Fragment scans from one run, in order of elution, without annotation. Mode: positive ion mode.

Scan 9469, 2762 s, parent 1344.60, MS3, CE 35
{"mz": [1326.5728, 1313.6522, 1271.9692, 1271.3496, 1073.5675, 1032.6394, 1014.5455, 933.5688, 847.4983, 638.4706], "ab": [53, 23, 18, 58, 35, 100, 32, 20, 17, 28]}

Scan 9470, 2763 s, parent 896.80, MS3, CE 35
{"mz": [829.7064, 828.8004, 820.1080, 748.4784, 583.4518, 455.5572], "ab": [14, 100, 7, 5, 8, 9]}

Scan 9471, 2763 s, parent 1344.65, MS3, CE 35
{"mz": [1326.9097, 1271.4595, 1073.7456, 1032.5267, 1014.5074, 933.6643, 915.5895, 828.6190, 620.7500, 608.0712], "ab": [39, 60, 42, 100, 37, 43, 30, 24, 27, 26]}

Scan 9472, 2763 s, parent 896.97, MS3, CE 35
{"mz": [879.1256, 878.1584, 834.2135, 829.2943, 828.5746, 819.7036, 583.3968, 537.4487, 358.0096], "ab": [6, 15, 5, 47, 100, 6, 34, 5, 4]}

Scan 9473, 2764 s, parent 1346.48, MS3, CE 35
{"mz": [1323.9014, 1282.0626, 1273.6221, 1272.9889, 1192.2452, 1035.8129, 1034.6985, 1033.6497, 1032.7462, 1015.5720], "ab": [27, 32, 30, 63, 29, 29, 56, 100, 46, 32]}

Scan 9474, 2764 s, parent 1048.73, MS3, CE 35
{"mz": [897.5134, 879.0790, 831.7957, 830.6254, 830.0199, 829.2754, 828.6404, 584.9326, 454.3038, 453.2507], "ab": [32, 45, 13, 42, 38, 100, 26, 16, 22, 24]}

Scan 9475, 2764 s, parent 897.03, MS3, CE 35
{"mz": [878.5131, 830.2401, 829.5988, 828.6899, 819.7358, 755.6255, 585.2928, 583.4199, 455.4713], "ab": [8, 4, 16, 100, 9, 5, 6, 7, 7]}

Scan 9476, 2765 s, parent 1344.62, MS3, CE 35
{"mz": [1326.8613, 1280.7285, 1271.2710, 1033.3163, 1032.4760, 1015.4684, 1014.6398, 933.6498, 638.4542, 620.3488], "ab": [100, 42, 83, 71, 85, 62, 61, 45, 43, 45]}

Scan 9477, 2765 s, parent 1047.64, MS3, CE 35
{"mz": [1033.9944, 1032.6802, 1025.6273, 829.7781, 828.6812, 760.5615, 734.7933, 453.3334], "ab": [6, 10, 5, 12, 100, 6, 6, 13]}

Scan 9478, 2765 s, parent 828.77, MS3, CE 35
{"mz": [780.5976, 779.9166, 771.4570, 764.7003, 755.7642, 746.7994, 741.8201, 583.3880, 567.4420, 461.3353], "ab": [23, 29, 18, 20, 100, 85, 26, 43, 17, 30]}

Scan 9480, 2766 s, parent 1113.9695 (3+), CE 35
{"mz": [1993.7950, 1993.0100, 1978.2142, 1684.9252, 1344.9633, 1344.3124, 1047.6057, 828.7614, 653.5176, 635.3755], "ab": [5, 11, 6, 7, 96, 48, 100, 26, 6, 6]}

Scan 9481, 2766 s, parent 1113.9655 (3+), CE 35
{"mz": [1999.0353, 1987.7064, 1980.0569, 1924.7635, 1684.8054, 1344.5397, 1047.4470, 828.6989, 653.3979], "ab": [6, 5, 4, 5, 8, 100, 62, 19, 6]}

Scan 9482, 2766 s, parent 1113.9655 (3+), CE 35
{"mz": [1998.7670, 1975.9901, 1684.9630, 1345.5219, 1344.6810, 1344.0789, 1047.8257, 1047.1890, 828.8579, 653.4292], "ab": [9, 8, 7, 45, 100, 12, 79, 7, 29, 7]}

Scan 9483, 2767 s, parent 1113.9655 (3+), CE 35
{"mz": [1998.5209, 1995.1293, 1988.7997, 1977.7748, 1976.4475, 1973.7190, 1956.2615, 1945.8837, 1909.5481, 1864.9635], "ab": [49, 85, 92, 38, 100, 58, 36, 35, 35, 38]}

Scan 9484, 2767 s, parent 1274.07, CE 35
{"mz": [1202.8365, 1202.1427, 1194.3795, 1193.6289, 1073.7400, 1047.6528, 976.3379, 897.5929, 896.6855, 828.7958], "ab": [100, 86, 23, 52, 20, 40, 20, 24, 42, 66]}

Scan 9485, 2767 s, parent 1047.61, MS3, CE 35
{"mz": [1035.8838, 1032.5674, 989.7957, 896.9346, 878.5430, 828.6628, 760.4255, 453.3860, 340.2923], "ab": [10, 17, 7, 7, 8, 100, 9, 16, 5]}

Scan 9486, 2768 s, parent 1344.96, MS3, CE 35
{"mz": [1280.9110, 1280.2889, 1271.2849, 1190.5477, 1033.5032, 1032.6101, 1014.5597, 933.5844, 915.6714, 620.6431], "ab": [14, 14, 25, 9, 25, 100, 27, 28, 10, 10]}

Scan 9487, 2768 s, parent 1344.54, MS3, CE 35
{"mz": [1322.4885, 1280.2826, 1271.2166, 1262.3408, 1073.9528, 1032.6747, 1014.4874, 933.5583, 638.2889, 620.3258], "ab": [15, 11, 34, 11, 24, 100, 33, 21, 12, 9]}

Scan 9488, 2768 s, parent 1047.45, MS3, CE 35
{"mz": [1032.7500, 1026.2231, 952.9026, 878.6851, 878.0703, 829.3306, 828.5782, 760.5114, 453.3109, 425.2966], "ab": [20, 16, 8, 11, 11, 24, 100, 27, 24, 9]}

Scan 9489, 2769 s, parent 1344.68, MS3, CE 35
{"mz": [1280.6183, 1271.8821, 1271.1172, 1073.8190, 1033.7327, 1032.5769, 1015.4006, 1014.6954, 933.5667, 915.6631], "ab": [12, 16, 10, 13, 28, 100, 12, 19, 16, 12]}

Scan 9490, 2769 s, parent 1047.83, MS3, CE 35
{"mz": [1032.7429, 1025.8732, 897.0430, 878.0471, 829.7220, 828.8420, 760.7225, 453.2791, 340.2089], "ab": [9, 6, 14, 12, 10, 100, 5, 20, 8]}

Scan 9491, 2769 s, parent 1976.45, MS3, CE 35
{"mz": [1974.7205, 1965.1917, 1963.1455, 1962.0110, 1960.6868, 1940.5869, 1939.6194, 1929.8147, 1921.8147, 1845.5166], "ab": [25, 17, 41, 13, 100, 17, 29, 43, 13, 13]}

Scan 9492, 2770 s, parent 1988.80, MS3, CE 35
{"mz": [1982.2639, 1979.0688, 1972.0569, 1960.4465, 1957.0374, 1945.7048, 1941.7515, 1940.8630, 1934.8171, 1907.9219], "ab": [26, 11, 27, 22, 11, 12, 13, 31, 100, 20]}

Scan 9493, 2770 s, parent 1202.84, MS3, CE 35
{"mz": [1185.5066, 1184.7971, 1181.0592, 1176.0293, 1136.0393, 1081.5146, 1080.7913, 998.6488, 781.4765, 453.3403], "ab": [64, 100, 16, 18, 16, 22, 16, 19, 17, 23]}

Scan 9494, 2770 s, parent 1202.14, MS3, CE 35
{"mz": [1184.8077, 1184.1245, 1153.9458, 1062.2048, 1053.7129, 979.5715, 963.6100, 937.8409, 745.5690, 692.7826], "ab": [100, 15, 22, 22, 15, 58, 21, 41, 22, 30]}

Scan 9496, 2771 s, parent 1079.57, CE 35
{"mz": [1063.2129, 1035.0577, 999.5669, 997.5796, 974.8287, 943.1432, 937.5305, 911.6526, 900.4465, 881.3839], "ab": [28, 56, 16, 40, 49, 15, 27, 29, 100, 44]}

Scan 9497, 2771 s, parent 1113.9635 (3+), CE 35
{"mz": [1999.2257, 1984.5974, 1982.0096, 1974.9801, 1903.3245, 1344.9625, 1344.2919, 1047.6226, 828.7572, 653.4078], "ab": [16, 11, 8, 22, 8, 91, 50, 100, 28, 8]}

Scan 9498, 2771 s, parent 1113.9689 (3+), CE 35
{"mz": [1998.6027, 1992.4100, 1971.2164, 1964.3243, 1944.0604, 1936.5173, 1931.1101, 1344.4305, 1047.3411, 828.5635], "ab": [12, 13, 20, 34, 10, 31, 15, 100, 69, 19]}

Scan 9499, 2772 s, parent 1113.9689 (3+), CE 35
{"mz": [1996.6770, 1995.5559, 1974.6569, 1971.7638, 1958.3455, 1345.4995, 1344.7198, 1047.7927, 828.8712, 653.3912], "ab": [6, 11, 8, 6, 7, 39, 100, 87, 23, 7]}

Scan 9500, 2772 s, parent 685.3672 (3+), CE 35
{"mz": [1990.6154, 1986.7716, 1975.4628, 1961.0692, 1941.0375, 945.2024, 871.6794, 793.4514, 630.4318, 581.4837], "ab": [9, 8, 12, 8, 8, 37, 100, 12, 8, 13]}

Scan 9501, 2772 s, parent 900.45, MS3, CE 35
{"mz": [886.0804, 877.4800, 801.8384, 595.5440, 550.3854, 480.4996, 439.4918, 391.0842], "ab": [27, 10, 51, 19, 100, 11, 15, 55]}

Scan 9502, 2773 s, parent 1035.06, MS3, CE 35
{"mz": [946.9580, 943.0579, 911.6432, 679.0086], "ab": [44, 100, 49, 33]}

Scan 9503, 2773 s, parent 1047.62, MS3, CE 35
{"mz": [1005.0374, 896.9193, 828.6531, 760.7495, 693.6864, 681.4645, 608.6904, 537.3621, 453.2607, 425.3788], "ab": [4, 16, 100, 11, 5, 5, 6, 6, 12, 9]}

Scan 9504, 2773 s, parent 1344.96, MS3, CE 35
{"mz": [1314.0643, 1271.4489, 1262.3010, 1033.4070, 1032.5367, 1014.6649, 934.0786, 933.4191, 905.6500, 828.7999], "ab": [23, 28, 18, 19, 100, 47, 20, 33, 20, 19]}

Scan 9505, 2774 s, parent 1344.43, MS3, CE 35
{"mz": [1037.6219, 1032.5891, 1015.0795, 908.3358, 537.6586, 483.7216], "ab": [24, 34, 50, 100, 25, 12]}

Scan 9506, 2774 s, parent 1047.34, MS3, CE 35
{"mz": [990.6885, 989.4866, 927.4484, 883.8375, 835.5565, 829.5255, 828.6415, 770.5314, 657.7605, 499.3491], "ab": [11, 48, 14, 9, 16, 8, 100, 13, 12, 12]}

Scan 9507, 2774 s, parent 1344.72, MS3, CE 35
{"mz": [1326.5289, 1272.0895, 1271.2493, 1201.2991, 1073.6827, 1033.7507, 1032.6653, 1014.7804, 933.6155, 915.9344], "ab": [21, 30, 12, 13, 22, 33, 100, 68, 18, 14]}

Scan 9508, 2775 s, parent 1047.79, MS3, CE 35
{"mz": [916.8997, 897.0790, 834.3657, 830.3423, 829.6797, 828.8850, 783.2652, 760.6560, 659.1052, 453.2875], "ab": [6, 13, 5, 6, 11, 100, 5, 10, 5, 9]}

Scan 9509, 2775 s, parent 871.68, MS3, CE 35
{"mz": [863.4431, 862.6703, 858.1174, 857.4863, 854.1639, 815.1264, 786.5587, 757.9995, 700.9601, 659.5305], "ab": [17, 100, 28, 97, 69, 17, 68, 30, 21, 20]}

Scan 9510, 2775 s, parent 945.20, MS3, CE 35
{"mz": [937.1177, 931.1879, 928.7402, 922.9722, 889.2438, 872.5823, 850.0195, 847.8610, 839.1463, 818.7466], "ab": [88, 88, 46, 100, 42, 43, 82, 50, 67, 69]}

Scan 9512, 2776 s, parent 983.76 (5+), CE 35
{"mz": [1998.9054, 1997.4987, 1980.1212, 1961.1918, 1956.2996, 1948.5881, 1151.8188, 1119.3153, 960.0881, 818.7782], "ab": [31, 55, 100, 45, 22, 46, 27, 22, 20, 22]}

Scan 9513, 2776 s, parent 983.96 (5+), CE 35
{"mz": [1989.7472, 1982.0641, 1960.7501, 1920.2335, 1151.8956, 1119.1106, 1043.7841, 960.1119, 941.4747, 937.4160], "ab": [81, 58, 87, 56, 100, 54, 72, 77, 59, 71]}

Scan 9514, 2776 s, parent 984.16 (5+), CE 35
{"mz": [1217.2510, 1171.8296, 1151.9507, 1119.2096, 1043.9685, 1011.8625, 960.2446, 955.9028, 941.5659, 937.5482], "ab": [46, 62, 100, 65, 88, 42, 76, 51, 64, 56]}

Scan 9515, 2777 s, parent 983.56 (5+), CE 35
{"mz": [1994.4338, 1987.9093, 1986.3287, 1983.3756, 1979.4449, 1975.4955, 1971.5974, 1970.6129, 1935.0247, 1909.9669], "ab": [39, 26, 87, 73, 75, 83, 100, 44, 34, 22]}

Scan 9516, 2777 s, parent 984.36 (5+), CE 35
{"mz": [1217.4513, 1171.9255, 1152.1602, 1119.3668, 1044.0970, 960.3269, 956.0239, 941.6958, 937.6206, 864.4236], "ab": [33, 42, 100, 61, 76, 64, 54, 52, 49, 37]}

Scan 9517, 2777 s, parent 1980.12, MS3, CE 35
{"mz": [1977.6843, 1976.3308, 1969.4995, 1964.9797, 1963.4749, 1961.7058, 1957.9934, 1953.8879, 1906.5757, 1878.2117], "ab": [44, 14, 100, 20, 28, 26, 13, 17, 26, 16]}

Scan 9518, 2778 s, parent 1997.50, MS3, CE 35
{"mz": [1994.5903, 1991.2244, 1983.4702, 1981.4001, 1974.2229, 1970.5532, 1966.8416, 1958.8423, 1943.4329, 1916.3203], "ab": [40, 100, 31, 48, 59, 47, 32, 57, 33, 39]}

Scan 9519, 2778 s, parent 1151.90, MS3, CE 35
{"mz": [1136.8723, 1134.1208, 1125.6882, 1107.9080, 1052.6123, 1034.7546, 995.4991, 911.2166, 890.0625, 757.1091], "ab": [42, 36, 46, 53, 100, 53, 36, 39, 29, 40]}

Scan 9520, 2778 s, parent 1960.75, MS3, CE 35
{"mz": [1951.2690, 1949.0920, 1945.9070, 1939.0908, 1938.0117, 1930.8867, 1914.2673, 1910.1213, 1898.6084, 1784.7310], "ab": [40, 100, 25, 35, 28, 27, 63, 25, 66, 23]}

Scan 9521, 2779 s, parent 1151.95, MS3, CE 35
{"mz": [1143.5817, 1134.8606, 1133.5959, 1118.5054, 1104.2720, 1052.7263, 1047.5719, 1044.3713, 1034.6974, 911.2910], "ab": [65, 69, 70, 70, 76, 100, 92, 58, 80, 73]}

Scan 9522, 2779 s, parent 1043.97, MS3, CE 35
{"mz": [1028.5310, 1011.9131, 974.3042, 911.1057, 896.9062, 848.7542, 839.6459, 801.5272, 719.9633, 719.3136], "ab": [37, 75, 39, 67, 24, 86, 24, 26, 24, 100]}

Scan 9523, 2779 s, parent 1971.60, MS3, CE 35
{"mz": [1970.0593, 1967.9963, 1962.1736, 1956.5945, 1955.5042, 1946.6714, 1933.8645, 1927.7903, 1905.6497, 1902.5178], "ab": [39, 85, 41, 40, 29, 100, 25, 22, 28, 23]}

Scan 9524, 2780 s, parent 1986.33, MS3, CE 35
{"mz": [1984.1870, 1980.7402, 1977.5889, 1976.6973, 1970.1531, 1966.1746, 1947.6768, 1944.7195, 1940.1379, 1927.7993], "ab": [26, 24, 20, 27, 100, 29, 41, 28, 17, 21]}

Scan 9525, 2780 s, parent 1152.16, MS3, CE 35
{"mz": [1134.6371, 1133.6934, 1103.3976, 1078.6134, 1064.9432, 1053.5519, 1052.6570, 1040.1843, 876.0674, 595.5540], "ab": [100, 69, 64, 61, 52, 89, 60, 56, 75, 59]}

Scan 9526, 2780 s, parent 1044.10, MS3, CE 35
{"mz": [1011.8890, 996.8796, 977.4834, 974.1072, 936.3378, 886.9604, 737.4304, 720.6815, 719.6643, 410.2216], "ab": [100, 14, 27, 57, 13, 25, 13, 10, 12, 15]}

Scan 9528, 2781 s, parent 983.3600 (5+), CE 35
{"mz": [1999.7332, 1996.0487, 1977.6083, 1961.0525, 1954.7723, 1944.5238, 1940.1598, 1119.1707, 1043.8230, 1011.8174], "ab": [56, 68, 100, 39, 50, 80, 47, 54, 45, 39]}

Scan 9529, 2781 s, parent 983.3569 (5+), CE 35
{"mz": [1994.5507, 1983.9114, 1977.3879, 1959.4978, 1151.9307, 1119.2302, 1043.8712, 1011.8959, 960.1332, 941.5436], "ab": [52, 49, 69, 47, 95, 78, 80, 48, 100, 73]}

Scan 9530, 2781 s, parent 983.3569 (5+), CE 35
{"mz": [1254.9459, 1171.6104, 1151.9797, 1119.1608, 1043.9761, 960.2288, 955.8452, 941.5807, 937.6447, 864.2917], "ab": [36, 45, 100, 74, 91, 77, 51, 74, 35, 41]}

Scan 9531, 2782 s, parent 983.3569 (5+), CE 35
{"mz": [1999.6907, 1995.0294, 1992.8914, 1987.9944, 1985.2379, 1974.1295, 1972.0525, 1956.4401, 1954.2140, 1951.2161], "ab": [10, 100, 22, 12, 16, 29, 13, 9, 18, 26]}

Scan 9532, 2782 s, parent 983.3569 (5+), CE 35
{"mz": [1171.9410, 1152.0280, 1119.3708, 1044.1680, 1012.0242, 960.3315, 955.9004, 941.7184, 937.4746, 864.3757], "ab": [60, 88, 64, 77, 37, 100, 43, 70, 43, 43]}

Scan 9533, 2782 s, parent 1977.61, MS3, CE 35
{"mz": [1974.5396, 1973.5068, 1967.4827, 1960.7061, 1959.7048, 1956.1741, 1945.5671, 1937.8203, 1931.5303, 1922.2114], "ab": [52, 39, 31, 33, 100, 41, 47, 66, 43, 80]}

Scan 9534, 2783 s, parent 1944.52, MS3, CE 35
{"mz": [1941.3259, 1935.8367, 1913.8662, 1893.3928, 1883.9124, 1877.8418, 1875.8191, 1860.1421, 1858.4521, 1830.3748], "ab": [24, 60, 100, 20, 25, 24, 19, 29, 19, 39]}

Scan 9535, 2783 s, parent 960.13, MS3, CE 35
{"mz": [702.7527, 682.2391, 666.5585, 626.4999, 286.6808], "ab": [100, 87, 66, 14, 11]}

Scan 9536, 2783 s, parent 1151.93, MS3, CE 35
{"mz": [1125.5946, 1119.8535, 1093.3605, 1079.9160, 1076.0122, 1052.6716, 1034.9038, 1018.7319, 1009.1377, 1006.6387], "ab": [59, 85, 100, 76, 70, 90, 76, 60, 86, 90]}

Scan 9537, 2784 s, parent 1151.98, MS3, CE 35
{"mz": [1134.7933, 1133.7769, 1114.4204, 1080.8647, 1052.7593, 1037.3375, 1016.7166, 985.5087, 984.8911, 648.0007], "ab": [55, 52, 100, 34, 92, 66, 35, 34, 33, 29]}

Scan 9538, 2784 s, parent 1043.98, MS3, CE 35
{"mz": [1014.0801, 1011.6266, 1007.2559, 1006.3588, 976.6349, 974.0496, 885.9419, 865.4835, 719.5546, 673.1279], "ab": [35, 98, 27, 28, 24, 100, 23, 24, 67, 20]}

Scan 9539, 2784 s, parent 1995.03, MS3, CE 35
{"mz": [1992.2100, 1986.4009, 1978.1892, 1974.7656, 1972.9436, 1965.6992, 1942.5901, 1922.6663, 1904.2473, 1891.6958], "ab": [43, 75, 46, 97, 100, 74, 66, 48, 38, 37]}

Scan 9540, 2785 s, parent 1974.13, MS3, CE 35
{"mz": [1972.5784, 1971.0322, 1968.0366, 1961.9861, 1959.2195, 1958.3484, 1947.9578, 1937.2620, 1927.9919, 1903.1785], "ab": [31, 30, 46, 100, 70, 49, 36, 76, 33, 55]}

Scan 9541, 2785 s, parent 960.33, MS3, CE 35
{"mz": [941.3045, 938.8928, 937.8425, 913.2827, 891.3397, 887.2482, 867.4128, 860.2543, 781.6584, 626.7780], "ab": [46, 42, 53, 100, 89, 30, 39, 21, 18, 22]}

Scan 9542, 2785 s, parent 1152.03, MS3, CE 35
{"mz": [1134.8257, 1114.0956, 1098.7432, 1080.5092, 1052.7228, 1034.6643, 1015.4047, 1008.9136, 985.8884, 981.5735], "ab": [95, 47, 53, 90, 100, 79, 56, 65, 57, 51]}

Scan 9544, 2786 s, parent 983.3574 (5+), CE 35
{"mz": [1991.1967, 1171.7478, 1151.9241, 1119.2043, 1043.8502, 960.1443, 955.7085, 941.4697, 937.5352, 864.3112], "ab": [37, 56, 100, 64, 80, 66, 58, 33, 48, 36]}

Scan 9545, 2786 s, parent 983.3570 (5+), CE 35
{"mz": [1999.4200, 1998.3055, 1997.6051, 1996.0067, 1962.6418, 1957.3401, 1942.1827, 1927.8126, 1908.5408, 941.6702], "ab": [35, 79, 43, 31, 38, 100, 43, 87, 39, 30]}

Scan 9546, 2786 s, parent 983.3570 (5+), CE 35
{"mz": [1993.9016, 1217.3125, 1171.8806, 1151.8193, 1119.2820, 1043.9670, 960.1277, 955.8816, 941.6493, 937.5770], "ab": [57, 44, 62, 73, 75, 100, 95, 58, 82, 50]}

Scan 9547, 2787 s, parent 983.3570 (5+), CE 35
{"mz": [1997.2706, 1992.0851, 1989.2141, 1988.0862, 1985.2037, 1982.3260, 1976.6844, 1944.1984, 1938.9830, 1886.3162], "ab": [12, 12, 8, 9, 100, 9, 14, 6, 10, 14]}

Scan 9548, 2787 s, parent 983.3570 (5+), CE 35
{"mz": [1973.2882, 1152.4689, 1151.8174, 1119.2621, 1044.1006, 960.3088, 956.1714, 941.6366, 937.6261, 864.3275], "ab": [47, 62, 65, 88, 75, 100, 48, 83, 48, 53]}

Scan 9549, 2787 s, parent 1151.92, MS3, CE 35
{"mz": [1134.8804, 1133.4397, 1114.3208, 1113.2456, 1097.9456, 1052.6099, 1005.8557, 962.0310, 933.3313, 812.1412], "ab": [41, 59, 100, 47, 57, 32, 41, 32, 33, 40]}

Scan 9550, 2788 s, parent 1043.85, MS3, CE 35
{"mz": [1012.3719, 1011.7634, 976.6392, 973.9651, 968.1534, 962.3752, 959.4778, 848.4790, 777.1044, 731.1437], "ab": [32, 14, 22, 13, 30, 100, 17, 26, 15, 11]}

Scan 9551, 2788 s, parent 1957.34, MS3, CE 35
{"mz": [1955.4153, 1939.2625, 1932.7312, 1916.9714, 1894.9128, 1890.5818, 1885.3875, 1882.1252, 1879.0461, 1865.5039], "ab": [19, 15, 50, 28, 36, 17, 38, 15, 100, 17]}

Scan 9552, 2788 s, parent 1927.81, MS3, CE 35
{"mz": [1923.2698, 1920.3674, 1918.4338, 1908.1582, 1900.8228, 1897.8896, 1875.2993, 1872.0889, 1839.7058, 1821.6516], "ab": [41, 100, 54, 43, 99, 81, 42, 36, 54, 43]}

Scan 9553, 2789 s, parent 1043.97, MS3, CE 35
{"mz": [1031.0905, 1011.6401, 964.9980, 946.4384, 887.6991, 886.2131, 848.7966, 839.8685, 721.5743, 719.5751], "ab": [36, 99, 55, 29, 60, 32, 39, 22, 45, 100]}

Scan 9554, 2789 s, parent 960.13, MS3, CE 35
{"mz": [949.8770, 937.3772, 931.7957, 877.0036, 864.2811, 800.2841, 781.7388, 744.5221, 691.9298, 497.1455], "ab": [10, 100, 11, 55, 81, 16, 19, 18, 12, 20]}

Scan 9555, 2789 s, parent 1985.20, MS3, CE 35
{"mz": [1980.8682, 1966.8362, 1962.3506, 1960.0791, 1954.3223, 1947.2952, 1946.0769, 1932.0776, 1929.6936, 1924.3782], "ab": [86, 74, 70, 34, 34, 54, 60, 100, 44, 35]}

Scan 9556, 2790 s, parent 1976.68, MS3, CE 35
{"mz": [1974.3040, 1973.0659, 1971.9792, 1963.6421, 1954.2666, 1950.3350, 1945.2126, 1923.4207, 1915.6428, 1882.6672], "ab": [30, 100, 33, 36, 89, 33, 99, 42, 74, 40]}

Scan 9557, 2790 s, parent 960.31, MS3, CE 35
{"mz": [941.6545, 937.6555, 895.3802, 864.4179, 801.7109, 781.3627, 759.1151, 625.4642, 551.0258, 455.2800], "ab": [49, 78, 44, 77, 100, 23, 100, 54, 26, 27]}

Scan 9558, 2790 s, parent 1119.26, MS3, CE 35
{"mz": [1099.4653, 1082.8469, 1066.1453, 1062.0057, 1049.5020, 973.9915, 936.4919, 857.5402, 712.5159, 711.7288], "ab": [30, 44, 100, 19, 33, 23, 25, 33, 13, 20]}

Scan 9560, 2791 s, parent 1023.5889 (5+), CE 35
{"mz": [1991.0383, 1989.1244, 1987.7498, 1982.8688, 1981.4083, 1970.9301, 1969.8600, 1969.0980, 1950.5211, 1891.5553], "ab": [70, 70, 49, 46, 20, 23, 22, 100, 24, 35]}

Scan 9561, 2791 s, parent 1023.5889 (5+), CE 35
{"mz": [1996.8025, 1994.7913, 1994.0267, 1988.0116, 1966.6857, 1937.8137, 1931.0227, 1926.6897, 1919.0931, 1877.0696], "ab": [77, 50, 100, 22, 18, 43, 18, 18, 24, 18]}

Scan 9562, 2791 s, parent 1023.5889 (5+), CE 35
{"mz": [1930.5231, 1321.7740, 1221.9025, 1218.6428, 1169.2686, 1094.1099, 1005.9924, 1000.3087, 991.7103, 977.5828], "ab": [62, 54, 75, 73, 60, 100, 60, 96, 49, 57]}

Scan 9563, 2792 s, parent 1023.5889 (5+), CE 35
{"mz": [1994.1859, 1989.7053, 1988.2487, 1974.8674, 1973.5408, 1965.0037, 1933.2499, 1926.3674, 1900.1150, 1814.7982], "ab": [60, 100, 36, 97, 62, 71, 40, 41, 28, 24]}

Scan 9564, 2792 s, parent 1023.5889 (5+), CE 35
{"mz": [1222.0066, 1218.8706, 1169.5579, 1094.1855, 1078.8300, 1055.1279, 1006.1084, 1000.3805, 992.0649, 977.7102], "ab": [59, 55, 85, 97, 39, 43, 49, 100, 34, 41]}

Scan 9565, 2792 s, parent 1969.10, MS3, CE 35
{"mz": [1965.5540, 1964.1819, 1963.3049, 1958.2512, 1957.5017, 1954.7581, 1946.5964, 1906.7332, 1905.5630, 1886.4668], "ab": [10, 14, 36, 32, 100, 23, 22, 52, 14, 44]}

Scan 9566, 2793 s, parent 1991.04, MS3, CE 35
{"mz": [1980.3665, 1972.0867, 1966.6936, 1965.2021, 1945.2205, 1930.7834, 1923.9294, 1922.6321, 1910.8235, 1857.5398], "ab": [100, 84, 22, 27, 19, 27, 23, 23, 25, 27]}

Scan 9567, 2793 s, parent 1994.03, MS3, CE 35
{"mz": [1987.6570, 1986.8796, 1985.3997, 1981.4172, 1962.0728, 1953.5867, 1938.1213, 1901.6135, 1884.8298, 1875.7703], "ab": [34, 22, 20, 18, 45, 100, 23, 15, 14, 20]}

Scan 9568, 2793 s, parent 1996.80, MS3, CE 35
{"mz": [1989.3191, 1987.7800, 1983.5828, 1981.1409, 1977.1116, 1975.5962, 1974.0618, 1972.0139, 1967.6104, 1953.6768], "ab": [13, 11, 14, 8, 7, 18, 11, 8, 100, 7]}

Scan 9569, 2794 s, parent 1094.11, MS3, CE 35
{"mz": [1078.5568, 1055.2173, 1049.3188, 1011.7740, 976.6954, 954.1617, 898.4333, 827.6117, 720.5159, 645.2707], "ab": [100, 13, 13, 29, 24, 31, 15, 14, 14, 17]}

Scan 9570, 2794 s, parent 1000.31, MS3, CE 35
{"mz": [781.8422], "ab": [100]}

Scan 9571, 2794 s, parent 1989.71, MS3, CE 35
{"mz": [1987.0232, 1985.5706, 1977.6309, 1968.0544, 1965.3076, 1952.6553, 1934.3274, 1921.5076, 1918.3455, 1890.8669], "ab": [23, 37, 38, 88, 21, 45, 100, 52, 21, 28]}

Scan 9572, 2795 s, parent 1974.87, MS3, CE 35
{"mz": [1970.3708, 1960.6719, 1956.8877, 1951.2854, 1949.8411, 1948.4207, 1919.0491, 1915.6013, 1908.3525, 1860.4543], "ab": [38, 52, 73, 32, 47, 34, 31, 39, 100, 42]}

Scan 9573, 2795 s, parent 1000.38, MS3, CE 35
{"mz": [986.5435, 963.6384, 961.1331, 940.6989, 921.7059, 747.6599, 702.5674, 638.0450, 533.7946, 437.4480], "ab": [47, 100, 53, 39, 84, 57, 17, 16, 17, 41]}

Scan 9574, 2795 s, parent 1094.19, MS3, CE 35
{"mz": [1072.5894, 1070.7346, 1047.2209, 1007.8773, 977.0226, 968.6392, 864.6810, 848.3022, 719.5536, 597.4580], "ab": [75, 55, 63, 57, 51, 57, 58, 85, 100, 65]}

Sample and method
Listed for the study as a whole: food metagenome, blank sample
MS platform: LTQ-FT (Thermo Fisher Scientific)
This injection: food: Cheese (Parmesan); organism: food metagenome
Title: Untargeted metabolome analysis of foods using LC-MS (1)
